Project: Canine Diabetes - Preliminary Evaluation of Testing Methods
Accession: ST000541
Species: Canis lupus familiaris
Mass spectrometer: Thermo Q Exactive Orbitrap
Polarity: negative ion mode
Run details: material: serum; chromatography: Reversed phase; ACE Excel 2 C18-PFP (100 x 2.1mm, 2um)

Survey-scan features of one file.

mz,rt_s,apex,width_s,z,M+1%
120.0205,3,5.8e5,1,-,-
121.0157,3,4.8e5,1,-,-
123.0314,3,4.4e5,1,-,-
108.0204,3,3.5e5,1,-,-
126.0311,3,3.4e5,1,-,-
134.0110,3,3.2e5,1,-,-
122.0473,3,2.5e5,2,-,-
119.0251,3,2.3e5,1,-,-
124.0153,3,1.9e5,1,-,-
104.0253,3,8.9e4,1,-,-
119.0364,3,3.6e5,1,-,-
135.0315,3,3.3e5,1,-,-
134.0473,3,2.9e5,1,-,-
120.0568,3,2.7e5,1,-,-
94.0044,3,2.5e5,1,-,-
90.0094,3,2.4e5,1,-,-
80.9163,3,2.2e5,1,-,-
184.0376,3,2.0e5,1,-,-
221.0541,3,1.6e5,1,-,-
199.0484,3,1.3e5,1,-,-
96.0200,3,1.2e5,1,-,-
173.0579,3,1.2e5,1,-,-
187.0376,3,1.0e5,1,-,-
227.0548,3,1.0e5,1,-,-
214.0482,3,7.9e4,1,-,-
220.0700,3,7.8e4,1,-,-
121.0408,3,7.8e4,2,-,-
212.0436,3,7.8e4,1,-,-
118.9926,3,7.7e4,1,-,-
201.0533,3,7.3e4,1,-,-
185.0217,3,7.0e4,1,-,-
84.9507,3,5.2e5,1,-,-
123.9021,3,3.5e5,1,-,-
110.0360,3,3.3e5,1,-,-
132.0568,3,2.4e5,1,-,-
149.9945,3,2.1e5,1,-,-
165.0413,3,2.0e5,1,-,-
82.0406,3,1.5e5,1,-,-
159.0675,3,1.4e5,1,-,-
162.9824,3,1.4e5,1,-,-
186.0786,3,1.3e5,1,-,-
171.0676,3,1.1e5,1,-,-
168.9896,3,1.1e5,1,-,-
134.0724,3,7.8e4,1,-,-
179.0198,3,7.2e4,1,-,-
184.9160,4,5.1e5,1,-,-
114.9339,4,5.0e5,1,-,-
109.0407,4,4.8e5,1,-,-
115.9207,4,4.6e5,1,-,-
830.5918,4,3.8e5,1,1,48
121.0521,4,3.2e5,1,-,-
238.9316,4,2.6e5,1,-,-
163.0627,4,2.4e5,1,-,-
118.9269,4,2.3e5,1,-,-
99.9254,4,2.2e5,1,-,-
148.0517,4,2.0e5,1,-,-
216.8535,4,1.8e5,1,-,-
306.9192,4,1.5e5,1,-,-
248.8870,4,1.4e5,1,-,-
123.0565,4,1.1e5,1,-,-
316.8740,4,1.1e5,1,-,-
150.0670,4,9.5e4,1,-,-
195.0136,4,9.3e4,1,-,-
114.9898,4,8.5e4,1,-,-
138.8906,4,7.8e4,1,-,-
250.8855,4,6.9e4,1,-,-
134.8655,4,6.3e5,1,-,-
242.9433,4,5.2e5,2,-,-
146.9234,4,5.0e5,1,-,-
326.9032,4,4.1e5,1,-,-
102.9487,4,2.8e5,1,-,-
109.9859,4,2.4e5,1,-,-
394.8907,4,2.4e5,1,-,-
316.9477,4,2.4e5,1,-,-
308.8637,4,2.2e5,1,-,-
194.9243,4,2.0e5,1,-,-
136.8630,4,2.0e5,1,-,-
177.8999,4,1.9e5,1,-,-
143.9238,4,1.9e5,1,-,-
148.9188,4,1.8e5,1,-,-
121.0292,4,1.7e5,2,-,-
128.9597,4,1.6e5,1,-,-
203.9371,4,1.6e5,1,-,-
260.9162,4,1.5e5,1,-,-
140.0466,4,1.3e5,2,-,-
336.8587,4,1.2e5,1,-,-
167.8712,4,1.1e5,1,-,-
133.9103,4,1.1e5,1,-,-
175.0624,4,9.7e4,1,-,-
113.9808,4,8.8e4,2,-,-
384.9351,4,8.3e4,1,-,-
179.0575,4,7.8e4,1,-,-
213.0549,4,7.2e4,1,-,-
177.0781,4,7.0e4,1,-,-
102.9332,4,7.0e4,1,-,-
169.8682,4,6.9e4,1,-,-
384.8614,4,6.9e4,1,-,-
178.9777,4,4.0e5,1,-,-
231.9314,4,3.4e5,1,-,-
152.9785,4,3.3e5,2,-,-
